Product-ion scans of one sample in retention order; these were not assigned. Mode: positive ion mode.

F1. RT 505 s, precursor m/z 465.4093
57.0706 19
63.9901 36
69.0706 39
81.0706 85
83.0861 27
89.0602 21
93.0705 51
95.0861 100
105.0705 28
107.0861 66
109.1016 77
119.0858 39
121.1016 74
123.1173 43
133.1014 38
135.1171 49
145.1011 26
147.1172 48
149.1326 39
159.1170 27
161.1326 44
163.1486 26
173.1329 32
175.1489 28
187.1483 29
189.1640 32
201.1640 25
215.1792 20

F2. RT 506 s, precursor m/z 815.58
447.2187 3
448.2212 4
461.2346 5
462.2383 9
463.2419 3
507.2846 5
508.2818 9
534.2645 13
535.2706 68
536.2751 100
537.2783 30

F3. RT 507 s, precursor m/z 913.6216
459.2192 12
460.2248 7
461.2341 5
532.2473 5
533.2568 100
534.2597 56
535.2708 37
536.2753 15
561.2841 4
634.3169 22
635.3243 82
636.3282 48
637.3343 5
853.6703 5
854.6743 5

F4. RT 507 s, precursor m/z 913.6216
459.2187 10
460.2247 5
461.2337 3
532.2487 4
533.2563 100
534.2593 26
535.2716 30
536.2751 6
560.2429 4
561.2956 5
634.3164 25
635.3242 86
636.3277 19
853.6716 5

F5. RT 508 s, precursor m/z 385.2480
57.0709 4
71.0865 4
102.0129 40
118.9741 6
160.9958 80
273.1216 100
274.1240 6
385.2481 31

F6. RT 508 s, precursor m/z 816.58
448.2217 5
449.2220 3
461.2338 3
462.2378 8
463.2417 7
508.2834 8
509.2839 8
534.2635 6
535.2691 43
536.2738 100
537.2775 91
538.2806 19

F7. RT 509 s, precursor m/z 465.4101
57.0707 29
69.0706 44
71.0863 26
81.0706 94
83.0862 24
93.0706 44
95.0861 100
97.1018 22
105.0703 25
107.0861 63
109.1017 77
119.0861 36
121.1017 76
123.1171 42
133.1015 41
135.1172 47
145.1011 23
147.1171 45
149.1327 44
159.1169 41
161.1328 39
163.1485 32
173.1327 29
175.1485 29
177.1643 24
187.1477 25
189.1637 25
201.1641 24

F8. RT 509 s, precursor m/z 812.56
447.2183 6
461.2343 11
507.2768 9
534.2640 31
535.2715 100

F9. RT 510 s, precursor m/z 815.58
448.2201 5
461.2337 5
462.2368 8
463.2404 3
507.2836 4
508.2802 9
534.2629 12
535.2690 68
536.2735 100
537.2767 30

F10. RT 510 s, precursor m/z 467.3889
57.0706 17
67.0549 13
69.0705 21
81.0704 84
83.0860 15
89.0603 19
93.0702 21
95.0859 100
105.0703 12
107.0858 35
109.1015 51
119.0856 19
121.1013 32
123.1170 37
131.0855 10
133.1014 24
135.1169 31
137.1324 68
145.1012 16
147.1168 17
149.1325 21
159.1168 14
161.1323 17
173.1327 15
187.1483 12
189.1637 11
191.1793 9
227.1791 10

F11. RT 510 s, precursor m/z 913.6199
459.2181 10
460.2250 6
461.2334 4
532.2465 5
533.2552 100
534.2578 25
535.2703 28
536.2739 6
560.2401 4
561.2935 4
634.3153 23
635.3228 82
636.3268 19
853.6677 4

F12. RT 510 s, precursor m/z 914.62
459.2176 11
460.2229 8
461.2320 6
532.2469 3
533.2551 100
534.2581 55
535.2690 34
536.2733 15
560.2432 3
561.2960 4
634.3153 20
635.3226 84
636.3266 51
637.3304 5
853.6657 3
854.6695 3

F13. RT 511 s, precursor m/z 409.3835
57.0707 9
67.0549 11
69.0706 20
81.0705 47
83.0861 14
93.0703 11
95.0860 100
97.1018 8
107.0859 23
109.1015 86
111.1171 9
119.0859 9
121.1015 30
123.1171 43
133.1015 8
135.1170 26
137.1326 43
147.1169 11
149.1326 45
161.1327 11
163.1482 30
175.1486 8
177.1637 8
191.1795 16
203.1797 11
205.1951 8
219.2106 9
231.2107 7

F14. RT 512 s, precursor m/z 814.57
447.2188 5
461.2348 8
462.2396 5
507.2785 9
508.2818 3
534.2644 24
535.2717 100
536.2752 51
537.2791 5

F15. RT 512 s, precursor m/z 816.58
448.2222 4
449.2246 3
462.2385 8
463.2415 7
508.2843 8
509.2845 8
534.2644 6
535.2701 40
536.2745 100
537.2782 88
538.2812 17

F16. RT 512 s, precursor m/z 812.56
447.2181 6
461.2342 11
507.2768 9
534.2639 31
535.2714 100

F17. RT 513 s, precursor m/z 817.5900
81.0705 3
437.2592 3
448.2204 4
449.2231 4
462.2391 6
463.2409 8
464.2436 4
508.2865 5
509.2878 7
510.2855 6
535.2690 20
536.2732 61
537.2770 100
538.2804 69
539.2829 14

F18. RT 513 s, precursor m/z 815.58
448.2213 4
461.2346 5
462.2382 8
463.2409 3
507.2845 5
508.2822 9
534.2647 12
535.2709 68
536.2753 100
537.2785 30

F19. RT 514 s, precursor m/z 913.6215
459.2188 10
460.2252 5
461.2331 3
532.2474 4
533.2559 100
534.2582 27
535.2713 30
536.2749 6
561.2833 4
634.3160 27
635.3236 84
636.3267 20
853.6685 4

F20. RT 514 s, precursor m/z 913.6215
63.8913 6
459.2183 10
460.2231 7
461.2331 6
462.2397 4
532.2469 5
533.2559 100
534.2585 55
535.2693 35
536.2742 15
560.2433 3
561.2848 3
562.2968 3
634.3155 20
635.3232 81
636.3272 45
637.3297 5
853.6662 4
854.6758 4

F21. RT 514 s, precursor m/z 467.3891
57.0707 11
67.0549 10
69.0706 24
81.0705 70
83.0863 14
89.0603 19
93.0705 19
95.0861 100
105.0703 14
107.0860 25
109.1016 46
119.0857 17
121.1015 30
123.1172 37
133.1017 18
135.1172 28
137.1328 63
145.1014 9
147.1171 20
149.1327 18
159.1171 15
161.1325 16
173.1327 11
187.1485 9
189.1647 13
191.1795 11
201.1643 9
217.1954 13

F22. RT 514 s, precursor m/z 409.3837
57.0707 10
67.0550 9
69.0705 20
81.0705 53
83.0861 16
93.0703 11
95.0860 100
105.0703 8
107.0859 26
109.1016 79
111.1172 12
119.0861 7
121.1015 28
123.1171 44
133.1015 14
135.1170 29
137.1326 42
147.1167 15
149.1326 38
161.1329 12
163.1482 27
175.1481 8
177.1641 9
191.1801 13
203.1803 10
205.1952 10
219.2114 8
231.2108 10

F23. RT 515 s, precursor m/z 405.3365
127.0394 4
139.0392 100
140.0426 4
390.1821 5

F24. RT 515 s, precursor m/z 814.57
447.2185 5
461.2350 8
462.2383 5
507.2787 9
508.2816 4
534.2640 25
535.2712 100
536.2747 49
537.2781 5

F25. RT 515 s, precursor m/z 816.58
448.2208 5
449.2240 3
462.2379 8
463.2417 8
508.2841 8
509.2839 8
534.2643 5
535.2693 40
536.2738 100
537.2776 88
538.2806 18

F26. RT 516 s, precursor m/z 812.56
447.2171 6
461.2330 11
507.2755 9
534.2626 32
535.2700 100

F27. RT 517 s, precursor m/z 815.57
448.2202 5
461.2332 5
462.2366 8
463.2396 4
507.2837 4
508.2797 9
534.2625 12
535.2688 68
536.2731 100
537.2762 30

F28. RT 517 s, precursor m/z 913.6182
459.2170 10
460.2233 5
461.2329 4
532.2468 5
533.2548 100
534.2579 25
535.2700 32
536.2720 7
560.2413 3
561.2892 5
634.3146 21
635.3223 78
636.3253 18
853.6697 7

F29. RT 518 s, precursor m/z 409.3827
67.0548 9
69.0704 24
81.0703 45
83.0860 14
93.0702 13
95.0859 100
97.1017 11
107.0858 32
109.1014 96
111.1169 11
119.0854 11
121.1013 43
123.1169 49
133.1012 14
135.1168 41
137.1324 36
147.1167 17
149.1324 53
161.1324 18
163.1482 28
175.1477 11
177.1639 9
189.1635 19
191.1792 35
203.1794 20
205.1948 15
217.1948 19
409.3842 10

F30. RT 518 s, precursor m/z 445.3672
55.0550 25
57.0706 72
69.0704 58
71.0861 57
81.0703 22
83.0860 45
85.1016 26
95.0858 30
97.1016 32
107.0858 14
109.0651 16
109.1015 22
137.0596 100
139.0752 22
149.0968 14
151.0753 44
164.0832 25
165.0911 56
175.1115 15
177.0912 18
179.1065 14
189.1268 13
193.1224 19
207.1383 14
399.3626 20
417.2110 15
417.3726 42
431.1834 18

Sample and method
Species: Euphorbiaceae
MS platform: Q-Exactive Plus
Preparation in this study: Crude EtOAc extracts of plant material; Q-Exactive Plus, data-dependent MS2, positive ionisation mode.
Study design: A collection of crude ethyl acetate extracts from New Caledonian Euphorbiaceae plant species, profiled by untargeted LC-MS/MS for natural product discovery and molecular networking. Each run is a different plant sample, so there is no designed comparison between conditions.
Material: plant crude extract
Method: Q-Exactive Plus, ddMS2, positive mode
Setting: New Caledonia
Extract: ethyl acetate
Study: New Caledonian Euphorbiaceae part1
Keywords: euphorbiaceae, new-caledonia
